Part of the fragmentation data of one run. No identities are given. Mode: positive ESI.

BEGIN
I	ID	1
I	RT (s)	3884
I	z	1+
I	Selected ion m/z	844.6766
184.0264[100]
185.0004[3]
659.7361[17]
703.8014[6]
785.0280[4]
785.7404[33]
786.7721[5]
801.7250[3]
825.9502[2]
826.9060[5]
END

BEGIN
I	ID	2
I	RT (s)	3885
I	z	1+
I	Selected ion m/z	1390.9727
521.5024[20]
825.1482[20]
843.3375[25]
845.6793[19]
853.5966[40]
871.4250[26]
1026.8387[25]
1051.2057[20]
1096.2935[21]
1327.6958[24]
1330.0454[23]
1331.0260[27]
1372.1526[20]
1373.2201[100]
END

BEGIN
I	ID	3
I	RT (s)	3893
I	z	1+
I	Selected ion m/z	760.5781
183.9807[100]
313.2730[11]
341.3195[9]
364.2850[16]
369.3717[22]
392.3099[71]
397.3972[7]
420.3492[42]
448.3755[67]
619.6749[13]
741.9567[6]
742.7407[26]
END

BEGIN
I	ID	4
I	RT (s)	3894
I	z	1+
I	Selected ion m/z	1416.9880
547.5499[17]
575.6834[10]
817.5934[34]
825.5425[38]
843.5013[94]
845.5360[15]
853.5060[65]
869.7463[31]
871.5354[100]
879.5802[33]
897.6030[38]
1397.5181[11]
1398.4451[13]
1399.3025[38]
END

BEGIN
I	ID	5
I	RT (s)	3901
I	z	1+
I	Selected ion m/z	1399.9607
547.5610[59]
551.6725[27]
573.6045[28]
822.5164[36]
823.5234[63]
824.5911[42]
825.5116[57]
850.7244[29]
851.7158[42]
852.5509[32]
853.6720[49]
1340.2874[42]
1381.4113[49]
1382.3870[100]
END

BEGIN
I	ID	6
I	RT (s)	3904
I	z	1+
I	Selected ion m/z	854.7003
184.0043[100]
592.5425[2]
655.6635[4]
713.7105[94]
794.7348[12]
795.7289[13]
836.8389[4]
END

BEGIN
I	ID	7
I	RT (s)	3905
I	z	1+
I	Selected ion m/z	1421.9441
547.5537[24]
573.5796[39]
575.5767[40]
599.6667[3]
601.5909[27]
821.5233[59]
823.5845[6]
829.5735[5]
831.4927[5]
847.5222[100]
849.5245[99]
857.6313[3]
873.5094[8]
875.5394[69]
END

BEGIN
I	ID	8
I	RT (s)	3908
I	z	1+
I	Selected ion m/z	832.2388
149.0452[32]
184.0737[69]
221.0850[45]
225.0435[17]
239.0957[17]
266.9997[9]
281.0519[43]
285.0105[22]
299.0625[36]
341.0186[24]
355.0709[100]
359.0295[20]
400.9855[13]
415.0379[23]
END

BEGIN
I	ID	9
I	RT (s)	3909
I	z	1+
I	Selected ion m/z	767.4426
184.0499[7]
340.0402[24]
375.4366[42]
393.4368[100]
625.6849[5]
626.7082[5]
642.7349[5]
647.7579[13]
668.7128[8]
669.6764[12]
707.6217[13]
708.7144[9]
749.9539[14]
750.6473[13]
END

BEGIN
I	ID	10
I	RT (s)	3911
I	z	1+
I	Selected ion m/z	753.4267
339.9982[24]
361.3842[51]
362.3027[12]
364.3018[11]
379.3527[100]
392.2805[63]
393.3217[31]
696.6542[10]
697.6893[9]
709.5901[19]
710.6836[10]
734.7073[14]
735.6900[29]
736.4668[22]
END

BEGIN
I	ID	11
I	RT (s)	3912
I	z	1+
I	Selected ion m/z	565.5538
113.0187[15]
127.0665[15]
141.0312[22]
155.1179[24]
169.0870[32]
183.1019[31]
197.1170[21]
239.2212[27]
253.1942[41]
281.2343[19]
291.2612[45]
297.2422[59]
309.2598[100]
547.5750[18]
END

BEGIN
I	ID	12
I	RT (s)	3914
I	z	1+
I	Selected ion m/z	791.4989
183.9678[39]
321.9474[32]
417.4230[41]
418.4445[60]
435.4020[74]
436.4560[100]
607.6321[11]
650.6840[15]
651.5737[14]
667.6379[15]
668.6777[25]
773.6771[13]
774.6179[22]
775.4514[15]
END

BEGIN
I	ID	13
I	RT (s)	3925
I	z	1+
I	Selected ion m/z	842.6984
184.0079[100]
578.6332[2]
657.8225[6]
680.7927[41]
701.7412[22]
717.8032[3]
718.7224[4]
781.7422[2]
782.7698[12]
783.7068[7]
823.9664[4]
824.8641[9]
END

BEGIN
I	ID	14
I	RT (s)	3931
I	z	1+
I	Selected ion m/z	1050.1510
268.3008[2]
296.3321[2]
524.5778[51]
525.5807[100]
526.5838[58]
527.5872[6]
END

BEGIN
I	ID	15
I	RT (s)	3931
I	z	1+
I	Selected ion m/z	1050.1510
524.9133[94]
525.6086[100]
526.3965[40]
END

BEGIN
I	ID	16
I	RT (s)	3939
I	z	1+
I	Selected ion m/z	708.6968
183.9684[18]
482.5359[15]
565.6412[10]
566.7273[14]
632.7573[37]
650.7572[46]
652.7379[15]
653.5413[14]
663.5165[20]
672.5599[10]
673.7205[14]
690.6153[100]
691.6608[46]
693.3749[43]
END

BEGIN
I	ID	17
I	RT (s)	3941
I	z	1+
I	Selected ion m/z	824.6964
184.0093[2]
525.5030[15]
549.5782[100]
551.5095[22]
553.5136[13]
579.5375[20]
765.6984[24]
807.0988[5]
807.7564[8]
END

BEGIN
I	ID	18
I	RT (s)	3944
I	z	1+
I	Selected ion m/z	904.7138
184.0185[100]
594.6539[7]
647.7006[4]
710.5314[5]
711.6056[6]
720.7886[5]
721.7941[6]
763.8120[81]
843.8904[8]
844.7737[95]
845.7928[54]
885.9718[10]
887.0555[14]
887.8845[10]
END

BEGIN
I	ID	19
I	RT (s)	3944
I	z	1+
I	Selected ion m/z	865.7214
146.9821[13]
184.0737[6]
642.6553[2]
660.6671[2]
682.6476[100]
806.6400[41]
865.7175[7]
END

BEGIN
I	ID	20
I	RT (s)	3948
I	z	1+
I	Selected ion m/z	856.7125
184.0204[100]
185.0032[2]
573.4566[3]
592.6422[3]
601.5015[2]
715.7380[37]
838.8554[2]
END

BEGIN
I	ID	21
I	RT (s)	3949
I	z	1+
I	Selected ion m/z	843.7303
184.0090[100]
184.9904[11]
659.6899[2]
689.8231[2]
785.7032[3]
825.8957[4]
826.8458[25]
END

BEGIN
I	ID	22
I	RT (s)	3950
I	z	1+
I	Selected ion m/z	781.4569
340.0133[20]
389.4024[46]
407.4152[100]
763.2594[2]
764.3917[15]
END

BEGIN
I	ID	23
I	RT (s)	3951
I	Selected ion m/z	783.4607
340.0331[12]
341.0960[11]
342.0676[10]
390.4516[25]
391.4608[28]
407.4747[81]
408.4968[50]
409.4925[53]
599.6883[18]
600.7387[15]
723.5985[100]
724.5662[53]
765.7025[15]
766.5447[15]
END

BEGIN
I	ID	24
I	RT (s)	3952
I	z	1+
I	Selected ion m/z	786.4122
184.0211[56]
339.3235[11]
364.2819[11]
367.3588[5]
390.3535[4]
392.3413[93]
420.4268[16]
448.4075[55]
474.5690[13]
476.5162[6]
645.7330[8]
768.0626[9]
768.7866[24]
786.4073[100]
END

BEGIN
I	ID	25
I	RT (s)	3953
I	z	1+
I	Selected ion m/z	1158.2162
498.5215[40]
524.6198[20]
600.6169[20]
928.2400[20]
1009.3922[25]
1026.1987[19]
1061.1938[23]
1079.6981[24]
1098.0167[59]
1098.8014[18]
1110.5237[28]
1122.2135[31]
1140.0667[100]
1141.0676[33]
END

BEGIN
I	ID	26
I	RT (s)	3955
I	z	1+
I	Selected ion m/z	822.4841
183.9846[100]
423.5066[6]
451.5262[7]
521.6068[6]
548.6122[8]
549.6438[11]
642.7191[7]
675.6260[6]
681.7729[9]
763.0654[13]
763.6859[58]
779.7775[44]
804.9037[16]
805.9112[7]
END

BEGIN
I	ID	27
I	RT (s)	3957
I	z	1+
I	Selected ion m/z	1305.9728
782.7650[36]
1026.0474[25]
1114.9606[23]
1185.3876[27]
1218.3214[30]
1225.9669[25]
1233.1399[23]
1243.0964[26]
1245.4259[43]
1246.1462[77]
1248.1675[23]
1270.2581[48]
1276.1658[29]
1288.0214[100]
END

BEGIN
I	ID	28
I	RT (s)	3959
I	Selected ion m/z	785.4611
184.0716[71]
342.1723[13]
343.1274[17]
408.4989[63]
409.4706[100]
410.3943[28]
411.4312[19]
446.4877[10]
725.6284[57]
726.6945[22]
749.0630[14]
766.7056[21]
767.8411[57]
768.5980[25]
END

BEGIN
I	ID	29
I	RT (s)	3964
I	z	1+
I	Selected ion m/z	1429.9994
575.6730[79]
576.6443[48]
579.8596[30]
601.7242[28]
602.7129[34]
603.6417[40]
853.5184[21]
854.7339[26]
906.9365[100]
1240.3970[22]
1283.2319[22]
1369.5975[33]
1411.3573[27]
1412.3300[49]
END

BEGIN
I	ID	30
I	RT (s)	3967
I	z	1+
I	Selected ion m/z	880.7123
184.0177[50]
674.8272[3]
696.8065[3]
697.8050[3]
739.7940[31]
819.7834[9]
820.7682[100]
821.7371[51]
END

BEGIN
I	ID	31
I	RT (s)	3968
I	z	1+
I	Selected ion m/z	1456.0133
575.6637[20]
601.7055[39]
602.6722[87]
603.7302[56]
850.6058[20]
852.7438[23]
853.7689[24]
854.6570[19]
879.6415[17]
880.6149[17]
1396.5359[28]
1420.3268[17]
1430.5889[17]
1438.0852[100]
END

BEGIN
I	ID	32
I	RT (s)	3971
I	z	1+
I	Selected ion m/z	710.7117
311.3595[26]
325.3870[50]
411.4218[29]
423.4926[38]
439.5275[52]
451.4846[22]
465.4875[87]
467.4979[31]
493.5286[70]
521.6133[92]
549.5847[54]
652.7463[98]
692.7949[68]
693.6803[100]
END

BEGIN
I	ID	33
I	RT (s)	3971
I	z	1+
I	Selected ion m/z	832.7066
125.0001[3]
184.0737[100]
185.0773[22]
186.0781[7]
832.7093[8]
END

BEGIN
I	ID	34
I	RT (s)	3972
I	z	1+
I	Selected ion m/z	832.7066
183.9986[100]
184.9811[24]
185.9910[7]
435.3967[3]
691.8038[2]
773.7087[2]
814.8682[2]
END

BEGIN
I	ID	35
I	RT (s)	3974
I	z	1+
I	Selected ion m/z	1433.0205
831.6251[53]
849.6127[81]
850.7301[54]
857.6583[60]
858.5963[91]
871.4718[44]
873.5708[38]
884.0476[51]
906.8715[35]
1197.0494[34]
1397.1797[38]
1414.4473[82]
1415.2563[100]
1423.7922[50]
END

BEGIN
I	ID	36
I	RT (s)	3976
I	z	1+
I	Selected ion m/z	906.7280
183.9777[100]
184.9594[7]
341.0029[10]
355.0423[12]
429.1262[26]
592.5777[6]
620.7547[4]
723.7924[7]
765.7370[24]
846.0107[5]
846.7536[29]
847.7333[24]
887.9360[5]
888.8748[17]
END

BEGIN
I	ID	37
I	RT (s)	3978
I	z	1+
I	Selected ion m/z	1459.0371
575.5488[15]
601.6129[15]
853.5978[38]
857.6040[15]
867.5509[47]
871.5564[100]
881.4855[15]
883.5468[17]
884.6512[28]
885.5128[64]
897.5253[15]
899.6940[43]
1252.6908[15]
1441.3503[33]
END

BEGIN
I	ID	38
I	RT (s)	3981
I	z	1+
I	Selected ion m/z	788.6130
184.0076[100]
184.9753[3]
392.3065[6]
393.3351[3]
420.3484[2]
448.4261[2]
552.6725[2]
603.6145[12]
647.6802[42]
729.6992[3]
769.8222[6]
770.7902[9]
END

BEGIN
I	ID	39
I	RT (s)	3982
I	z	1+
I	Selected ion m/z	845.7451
183.9933[100]
184.9779[11]
661.7689[8]
705.7589[4]
787.7923[5]
827.9066[2]
828.8275[13]
END

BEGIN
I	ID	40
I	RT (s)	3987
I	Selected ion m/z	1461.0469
590.7506[23]
853.6028[65]
854.5403[50]
857.7065[19]
860.7036[21]
867.5419[60]
868.6080[46]
871.5820[76]
872.6310[90]
885.6334[98]
886.6416[100]
897.6154[23]
899.6099[21]
1443.2207[36]
END

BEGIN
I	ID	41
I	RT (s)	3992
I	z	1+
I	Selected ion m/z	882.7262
184.0205[100]
185.0109[17]
504.4059[2]
595.5447[3]
626.5407[2]
741.8790[4]
794.0049[4]
821.8333[4]
822.7474[31]
823.7658[13]
863.8849[8]
864.8706[10]
END

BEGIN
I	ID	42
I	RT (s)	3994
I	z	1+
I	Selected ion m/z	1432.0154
575.9591[48]
604.5900[62]
849.3474[33]
853.5831[38]
857.6132[55]
880.8627[40]
881.8722[61]
908.9226[40]
1143.0262[33]
1388.3003[39]
1396.5126[60]
1413.3237[79]
1414.3069[100]
1415.1427[48]
END

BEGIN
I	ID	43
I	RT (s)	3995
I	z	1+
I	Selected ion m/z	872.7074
184.0014[100]
504.5389[3]
608.6093[3]
687.7463[20]
812.8817[3]
813.7862[4]
814.8539[6]
853.9562[5]
854.9484[10]
855.8661[3]
END

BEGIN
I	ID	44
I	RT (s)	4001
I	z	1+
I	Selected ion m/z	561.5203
123.0869[4]
193.2332[5]
307.3832[6]
321.3525[7]
322.3712[7]
351.3959[5]
503.5484[10]
511.6841[6]
517.5662[5]
519.6056[5]
525.4482[9]
542.6144[20]
543.6335[100]
544.6492[12]
END

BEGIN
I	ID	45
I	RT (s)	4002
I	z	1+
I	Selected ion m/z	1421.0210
845.7378[18]
853.3667[24]
871.7083[21]
872.7258[21]
874.3900[19]
881.8003[27]
882.8560[25]
1168.3003[31]
1319.3918[23]
1332.5011[19]
1385.4680[19]
1402.3523[36]
1403.2686[100]
1404.1191[45]
END

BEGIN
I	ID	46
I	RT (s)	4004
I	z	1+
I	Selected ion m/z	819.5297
184.0062[22]
305.3643[3]
319.3986[2]
322.0282[16]
445.5310[59]
463.5132[100]
634.7365[13]
673.8172[25]
678.8250[3]
695.7658[27]
759.7722[2]
800.7809[6]
802.0032[12]
802.8458[8]
END

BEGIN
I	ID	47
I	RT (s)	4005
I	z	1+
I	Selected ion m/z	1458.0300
601.6095[52]
602.6685[61]
603.7637[67]
604.6793[100]
605.7343[48]
607.7689[28]
852.7141[40]
853.6093[40]
857.5621[57]
875.6151[32]
879.7180[33]
880.6553[33]
881.6688[48]
1440.3616[88]
END

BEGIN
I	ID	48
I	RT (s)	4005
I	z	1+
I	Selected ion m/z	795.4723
183.9451[29]
339.9561[18]
403.4150[47]
421.3765[100]
648.7159[24]
649.7837[9]
653.6054[12]
654.5826[12]
670.6984[21]
735.5895[27]
736.6151[16]
776.7394[9]
777.7697[16]
778.5023[11]
END

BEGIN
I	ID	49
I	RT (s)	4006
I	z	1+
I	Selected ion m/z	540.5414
255.2886[8]
282.3165[83]
283.3195[98]
284.3231[9]
286.3108[9]
287.3146[10]
296.3321[74]
297.3354[100]
298.3387[10]
301.3303[10]
325.3667[11]
353.3981[8]
521.5866[86]
522.5892[18]
END

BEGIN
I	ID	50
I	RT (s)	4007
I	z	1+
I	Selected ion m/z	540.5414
282.3086[18]
283.3083[17]
296.3299[16]
297.3140[22]
521.6514[100]
522.6520[35]
END

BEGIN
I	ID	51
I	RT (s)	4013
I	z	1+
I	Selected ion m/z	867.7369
120.9660[4]
146.9820[39]
164.0091[5]
184.0734[100]
185.0771[9]
207.9995[6]
281.7112[3]
359.2911[3]
662.6860[6]
683.6705[4]
684.6633[94]
704.6664[4]
795.3853[3]
808.6556[56]
END

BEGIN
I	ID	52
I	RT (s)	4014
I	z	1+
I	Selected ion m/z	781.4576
339.9945[23]
389.4002[60]
392.3505[14]
407.4373[100]
640.7124[14]
656.7438[21]
657.7289[11]
721.5226[44]
722.5456[24]
737.5995[13]
746.7416[13]
762.7915[25]
763.7800[35]
764.6563[16]
END

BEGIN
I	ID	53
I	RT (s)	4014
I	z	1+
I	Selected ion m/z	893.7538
114.0749[4]
129.9217[5]
146.9818[17]
184.0736[100]
185.0776[7]
259.7594[4]
324.8803[5]
331.1950[4]
432.6563[4]
573.1361[5]
711.6222[7]
END

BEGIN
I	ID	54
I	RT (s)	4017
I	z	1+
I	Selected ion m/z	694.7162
281.1533[6]
309.3132[6]
311.3494[9]
323.2995[4]
337.3820[21]
356.3975[5]
621.8204[5]
631.8604[14]
634.6900[7]
636.7584[94]
658.7711[4]
659.7180[6]
676.6790[100]
677.6719[19]
END

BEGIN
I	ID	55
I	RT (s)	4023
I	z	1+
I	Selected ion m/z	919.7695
146.9821[13]
184.0735[100]
185.0775[10]
199.8916[4]
328.7277[4]
354.6550[3]
639.1448[24]
715.6593[7]
737.6469[13]
811.2921[4]
832.5880[7]
861.6433[4]
889.3926[3]
914.4382[4]
END

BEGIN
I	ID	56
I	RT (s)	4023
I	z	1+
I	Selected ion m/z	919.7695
550.7222[38]
637.2498[30]
639.2809[100]
647.6495[23]
648.6763[15]
831.7209[25]
832.7142[23]
837.9186[24]
859.8233[64]
860.8138[41]
861.8441[43]
900.9393[37]
901.9213[91]
902.9454[20]
END

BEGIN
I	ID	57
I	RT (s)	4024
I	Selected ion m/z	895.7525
146.9820[44]
184.0735[100]
185.0764[9]
206.0963[3]
207.9974[6]
283.8226[4]
310.2513[3]
545.8583[5]
689.6421[5]
690.6517[18]
711.6276[11]
712.6296[44]
835.6201[6]
836.6238[36]
END

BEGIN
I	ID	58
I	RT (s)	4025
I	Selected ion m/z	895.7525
639.8489[2]
659.8230[2]
690.8581[2]
710.6412[2]
711.7594[5]
712.7620[20]
810.8818[3]
835.7706[26]
836.7444[100]
837.8828[3]
860.0973[2]
877.0129[3]
878.0521[10]
END

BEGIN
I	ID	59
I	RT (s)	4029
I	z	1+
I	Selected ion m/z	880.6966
184.0267[57]
579.5759[21]
580.5844[54]
581.5670[60]
603.6196[22]
604.6559[67]
605.6422[100]
739.7377[6]
819.8354[7]
820.7689[70]
821.7341[46]
837.8771[8]
863.1130[8]
863.9116[11]
END

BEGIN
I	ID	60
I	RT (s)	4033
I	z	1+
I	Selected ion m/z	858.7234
125.0000[3]
184.0736[100]
185.0772[19]
186.0780[6]
281.1729[4]
END

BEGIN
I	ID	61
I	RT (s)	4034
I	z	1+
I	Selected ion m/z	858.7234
183.9956[100]
184.9889[18]
185.9912[6]
281.1656[6]
573.5118[4]
575.5264[8]
576.5627[4]
599.5899[5]
600.6047[3]
601.5339[10]
602.4878[6]
717.7362[40]
839.8984[5]
840.9503[9]
END

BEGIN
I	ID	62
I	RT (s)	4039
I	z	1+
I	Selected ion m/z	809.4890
340.0442[18]
417.5081[50]
435.5308[100]
792.3896[9]
END

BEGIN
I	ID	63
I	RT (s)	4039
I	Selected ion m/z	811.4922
184.0158[7]
340.0481[22]
341.1444[12]
342.0330[18]
417.4724[59]
435.4974[100]
437.5122[86]
627.7333[6]
628.7687[6]
630.8646[8]
751.7120[13]
752.7094[14]
793.7314[23]
794.6469[19]
END

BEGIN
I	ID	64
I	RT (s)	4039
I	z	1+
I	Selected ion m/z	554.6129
283.3199[2]
296.3325[38]
297.3356[50]
298.3389[7]
300.3271[5]
301.3303[6]
535.6030[25]
536.6062[7]
552.6164[3]
554.6158[100]
END

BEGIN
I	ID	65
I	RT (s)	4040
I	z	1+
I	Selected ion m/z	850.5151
183.9807[15]
465.4869[4]
493.6031[4]
551.6213[4]
576.6285[21]
577.5831[5]
651.7027[10]
709.7454[5]
790.6526[6]
791.7195[100]
807.7351[9]
832.0551[5]
832.8712[10]
833.8753[7]
END

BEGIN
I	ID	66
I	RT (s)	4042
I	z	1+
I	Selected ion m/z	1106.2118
296.3323[5]
297.3356[4]
535.6030[2]
552.6104[55]
553.6130[100]
554.6159[51]
555.6175[6]
END

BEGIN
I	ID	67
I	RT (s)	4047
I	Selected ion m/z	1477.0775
601.6582[38]
602.6270[39]
603.6567[6]
855.6730[7]
856.6461[8]
873.5668[17]
874.6456[16]
875.6604[91]
876.5980[100]
877.6226[11]
878.6940[12]
882.6923[7]
899.6018[10]
900.6470[11]
END

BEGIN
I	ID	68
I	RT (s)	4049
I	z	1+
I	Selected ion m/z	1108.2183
296.3322[3]
297.3354[5]
298.3388[3]
536.6051[2]
552.6102[16]
553.6132[66]
554.6158[100]
555.6182[69]
556.6214[20]
END

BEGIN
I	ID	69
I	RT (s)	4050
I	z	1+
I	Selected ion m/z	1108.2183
553.0938[32]
554.0151[100]
554.7420[78]
555.5664[48]
556.5682[8]
END

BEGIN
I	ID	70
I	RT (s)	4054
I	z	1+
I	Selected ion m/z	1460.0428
830.8634[25]
854.5518[27]
858.6887[34]
868.6504[28]
871.6735[38]
872.6385[56]
878.7465[26]
882.5299[27]
885.6915[67]
886.6948[100]
897.7007[29]
898.5540[65]
1401.4353[24]
1443.4319[33]
END

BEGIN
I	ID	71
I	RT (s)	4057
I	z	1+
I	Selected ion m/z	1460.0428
575.5731[20]
853.5764[26]
857.6060[45]
859.7969[39]
867.5852[63]
871.6564[68]
873.5500[18]
877.4930[18]
879.6193[51]
885.7618[100]
897.5591[35]
899.5670[41]
1441.3984[18]
1442.2421[40]
END

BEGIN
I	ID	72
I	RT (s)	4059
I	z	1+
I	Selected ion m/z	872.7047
183.9725[100]
281.1925[4]
587.6146[3]
589.5339[3]
601.5048[5]
602.5477[3]
608.4195[3]
613.6010[4]
615.6062[3]
687.7086[12]
812.8132[4]
813.7628[6]
853.9039[6]
854.8718[8]
END

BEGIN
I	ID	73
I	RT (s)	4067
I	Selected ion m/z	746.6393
184.0009[43]
552.6871[100]
605.6102[27]
703.5436[8]
727.7906[3]
728.7885[5]
END

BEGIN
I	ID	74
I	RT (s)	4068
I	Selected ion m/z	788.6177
184.0202[17]
552.7096[100]
647.7127[3]
END

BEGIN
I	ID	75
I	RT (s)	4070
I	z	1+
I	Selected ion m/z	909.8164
183.9561[17]
283.0464[29]
608.6432[18]
625.6982[21]
627.5750[27]
649.6953[74]
651.7549[15]
824.7988[36]
849.7153[57]
850.8214[38]
851.8231[23]
891.0143[35]
891.9385[100]
893.0084[21]
END

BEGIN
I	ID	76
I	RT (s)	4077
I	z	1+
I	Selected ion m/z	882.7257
184.0201[100]
451.5264[14]
469.3554[11]
504.4225[7]
606.6733[13]
607.6646[12]
822.6085[40]
823.7198[20]
824.7975[7]
838.7187[6]
839.8203[6]
863.9562[9]
864.9388[20]
865.9095[5]
END

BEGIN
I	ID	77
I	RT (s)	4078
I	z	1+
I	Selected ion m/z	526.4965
507.7066[100]
END

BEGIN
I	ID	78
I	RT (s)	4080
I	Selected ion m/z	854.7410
111.0440[4]
129.0547[3]
146.9819[2]
184.0735[100]
185.0811[2]
441.3215[3]
553.4462[8]
579.5350[31]
581.4777[4]
649.6435[3]
794.6125[2]
795.6157[11]
END

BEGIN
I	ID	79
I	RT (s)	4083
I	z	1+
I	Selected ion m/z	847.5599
184.0114[86]
185.0692[9]
322.0231[21]
395.4189[11]
423.4425[10]
473.5494[77]
491.5836[100]
591.7367[14]
662.7438[49]
787.0530[10]
787.7822[12]
788.7842[11]
828.9594[16]
829.9431[21]
END

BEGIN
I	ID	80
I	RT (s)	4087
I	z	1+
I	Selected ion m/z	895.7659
184.0359[4]
487.3542[3]
622.6529[5]
639.3936[3]
710.7939[3]
711.8337[14]
712.7721[21]
810.7614[10]
835.7504[84]
836.7503[100]
837.8993[8]
877.1985[6]
877.9819[15]
878.9170[6]
END

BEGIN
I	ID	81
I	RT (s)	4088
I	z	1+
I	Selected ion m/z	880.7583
95.0855[4]
101.0597[9]
109.1012[3]
111.0441[15]
125.0001[3]
129.0548[11]
184.0735[100]
185.0811[7]
265.2531[6]
467.3372[8]
469.3534[5]
579.4628[14]
581.4777[7]
605.5515[68]
END

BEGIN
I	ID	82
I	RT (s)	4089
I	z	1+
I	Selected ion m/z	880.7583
553.5198[5]
579.5416[48]
581.5575[13]
605.6083[100]
606.2834[2]
863.1921[4]
863.8211[5]
END

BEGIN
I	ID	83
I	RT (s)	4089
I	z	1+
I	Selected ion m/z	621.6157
155.0483[42]
169.0733[47]
183.1209[40]
197.1037[41]
225.2287[39]
239.1634[55]
297.2602[82]
309.3387[56]
347.3490[78]
365.3351[100]
592.7141[48]
593.6829[39]
602.6608[41]
603.6121[84]
END

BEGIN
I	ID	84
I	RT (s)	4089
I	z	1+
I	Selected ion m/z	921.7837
146.9816[11]
184.0734[64]
185.0771[4]
247.2050[3]
296.3306[3]
370.4017[6]
535.5405[4]
551.5087[3]
552.5084[8]
552.6082[100]
639.1451[7]
640.1502[3]
716.6604[4]
738.6454[8]
END

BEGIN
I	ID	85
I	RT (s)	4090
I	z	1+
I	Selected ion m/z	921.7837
437.5195[11]
465.4167[13]
466.5517[13]
493.5193[18]
494.5203[14]
521.5087[17]
522.5736[14]
551.6879[16]
552.6827[100]
639.2429[14]
647.6245[52]
648.6442[45]
861.6620[51]
862.7333[38]
END

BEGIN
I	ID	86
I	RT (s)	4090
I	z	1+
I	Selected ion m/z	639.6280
145.0097[9]
158.0361[6]
173.0429[36]
201.0823[100]
219.1754[7]
243.1598[6]
387.2966[7]
433.2569[7]
579.5714[8]
581.5407[6]
583.4543[6]
620.7607[9]
621.7171[87]
622.7255[15]
END

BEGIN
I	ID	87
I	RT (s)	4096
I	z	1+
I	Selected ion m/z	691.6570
199.0270[3]
265.2171[5]
283.2091[3]
339.3021[36]
351.3821[2]
617.6542[2]
631.5908[2]
633.5440[2]
673.6939[100]
674.6625[3]
END

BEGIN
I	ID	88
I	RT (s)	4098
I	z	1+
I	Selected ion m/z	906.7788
184.0149[4]
423.4727[2]
493.5464[2]
521.5684[3]
553.5037[3]
579.5579[40]
605.5703[6]
607.5974[14]
631.6587[100]
649.6583[3]
846.7899[10]
847.7930[9]
889.1111[4]
889.8571[8]
END

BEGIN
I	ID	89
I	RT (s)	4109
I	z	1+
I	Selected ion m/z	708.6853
184.0735[47]
185.0775[11]
296.3313[6]
312.3271[10]
322.3472[12]
340.3578[30]
368.3890[15]
396.4201[5]
514.8889[8]
552.6088[35]
622.8097[6]
662.7194[7]
672.7037[7]
690.7131[100]
END

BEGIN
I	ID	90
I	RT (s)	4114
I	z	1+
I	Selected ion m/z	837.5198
305.3262[2]
339.9902[17]
444.8090[3]
445.5123[62]
462.0995[2]
463.4862[100]
464.1234[3]
778.7107[6]
819.6667[4]
820.5551[8]
END

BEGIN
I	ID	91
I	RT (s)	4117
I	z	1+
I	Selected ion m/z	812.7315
95.0854[3]
109.1010[2]
120.9662[10]
146.9820[9]
184.0735[100]
185.0769[4]
207.9984[75]
265.2537[2]
339.2894[3]
605.5505[24]
606.5519[2]
627.5322[11]
628.5385[4]
629.5399[3]
END

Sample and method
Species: Homo sapiens
Instrument: LTQ Orbitrap Velos
Preparation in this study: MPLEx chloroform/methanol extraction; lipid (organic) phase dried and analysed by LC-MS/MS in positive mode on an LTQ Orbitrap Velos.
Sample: material: Calu-3 2B4 cells; method: lipidomics, positive mode; time: 7 hours; treatment: icMERS-CoV infection
Project: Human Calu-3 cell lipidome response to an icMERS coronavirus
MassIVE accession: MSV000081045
